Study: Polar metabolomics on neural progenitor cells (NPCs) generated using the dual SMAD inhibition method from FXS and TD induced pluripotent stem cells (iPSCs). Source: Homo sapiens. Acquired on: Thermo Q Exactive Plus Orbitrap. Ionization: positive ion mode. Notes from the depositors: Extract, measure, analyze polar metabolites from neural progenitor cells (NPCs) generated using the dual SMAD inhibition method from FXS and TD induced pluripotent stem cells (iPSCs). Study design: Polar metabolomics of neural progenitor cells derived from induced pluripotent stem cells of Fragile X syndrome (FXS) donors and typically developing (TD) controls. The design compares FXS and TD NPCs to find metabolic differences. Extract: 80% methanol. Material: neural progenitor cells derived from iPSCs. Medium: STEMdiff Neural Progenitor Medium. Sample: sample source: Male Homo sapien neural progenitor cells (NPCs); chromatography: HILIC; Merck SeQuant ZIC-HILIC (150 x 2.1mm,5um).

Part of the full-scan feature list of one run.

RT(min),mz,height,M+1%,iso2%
0.46,124.052,3.6e4,-,-
0.46,164.071,3.5e4,-,-
0.53,210.149,4.8e4,-,-
0.53,517.429,4.4e4,-,-
0.53,174.149,3.9e4,-,-
0.55,177.106,4.6e4,-,-
0.55,173.128,4.2e4,-,-
0.55,394.353,3.5e4,-,-
0.58,123.081,5.4e4,-,-
0.58,252.159,4.5e4,-,-
0.58,284.961,4.2e4,-,-
0.58,572.488,3.9e4,-,-
0.60,283.165,4.0e4,-,-
0.60,109.065,3.5e4,-,-
0.60,425.214,3.1e4,-,-
0.62,105.070,4.7e4,-,-
0.62,229.235,4.6e4,-,-
0.62,262.144,4.1e4,-,-
0.65,147.080,5.2e4,-,-
0.65,273.189,3.9e4,-,-
0.67,400.887,3.7e4,-,-
0.67,180.077,3.6e4,-,-
0.70,272.222,3.4e4,-,-
0.72,134.071,1.9e5,-,-
0.72,150.066,1.3e5,-,-
0.72,173.082,6.3e4,-,-
0.72,130.154,5.6e4,-,-
0.72,161.071,5.5e4,-,-
0.72,78.956,5.1e4,-,-
0.72,76.076,4.9e4,-,-
0.72,183.113,4.9e4,-,-
0.72,111.075,4.8e4,-,-
0.72,138.091,4.3e4,-,-
0.72,214.099,3.9e4,-,-
0.72,206.103,3.6e4,-,-
0.74,154.061,5.6e4,-,-
0.74,216.124,5.6e4,-,-
0.74,305.303,4.8e4,-,-
0.74,211.144,4.7e4,-,-
0.74,199.108,4.5e4,-,-
0.74,162.091,4.3e4,-,-
0.74,107.086,3.3e4,-,-
0.77,140.071,5.6e4,-,-
0.77,223.173,4.3e4,-,-
0.77,195.138,4.0e4,-,-
0.77,353.207,3.9e4,-,-
0.77,211.169,3.9e4,-,-
0.77,131.156,3.3e4,-,-
0.82,171.157,5.8e4,-,-
0.82,404.236,5.2e4,-,-
0.82,137.065,4.7e4,-,-
0.82,329.159,4.1e4,-,-
0.82,81.070,3.9e4,-,-
0.82,236.059,3.4e4,-,-
0.82,193.142,3.3e4,-,-
0.84,425.214,4.2e4,-,-
0.84,186.149,3.9e4,-,-
0.84,173.128,3.8e4,-,-
0.84,186.185,3.7e4,-,-
0.86,267.159,4.6e4,-,-
0.86,236.149,3.0e4,-,-
0.89,219.185,3.4e4,-,-
0.94,198.112,5.4e4,-,-
0.94,133.097,2.7e4,-,-
0.96,154.990,5.9e4,-,-
0.96,103.131,4.3e4,-,-
0.96,188.129,3.8e4,-,-
0.96,223.180,3.1e4,-,-
0.98,163.098,3.4e5,-,-
0.98,101.071,3.3e5,-,-
0.98,148.087,2.7e5,-,-
0.98,152.082,2.4e5,-,-
0.98,197.165,1.8e5,-,-
0.98,177.113,1.1e5,-,-
0.98,130.123,8.1e4,-,-
0.98,180.113,7.4e4,-,-
0.98,177.106,6.6e4,-,-
0.98,120.102,6.0e4,-,-
0.98,142.098,5.2e4,-,-
0.98,93.041,5.1e4,-,-
0.98,119.061,5.0e4,-,-
0.98,84.064,4.8e4,-,-
0.98,144.077,4.6e4,-,-
0.98,162.066,4.1e4,-,-
1.01,149.074,2.2e5,-,-
1.01,173.078,7.8e4,-,-
1.01,229.170,6.5e4,-,-
1.01,173.115,5.8e4,-,-
1.01,189.138,4.8e4,-,-
1.01,164.107,4.5e4,-,-
1.01,490.425,4.4e4,-,-
1.01,151.112,3.3e4,-,-
1.01,214.216,3.1e4,-,-
1.03,139.018,6.1e4,-,-
1.03,203.107,4.2e4,-,-
1.05,197.154,4.4e4,-,-
1.08,243.120,6.1e4,-,-
1.08,169.122,4.2e4,-,-
1.08,286.958,3.6e4,-,-
1.08,83.050,3.3e4,-,-
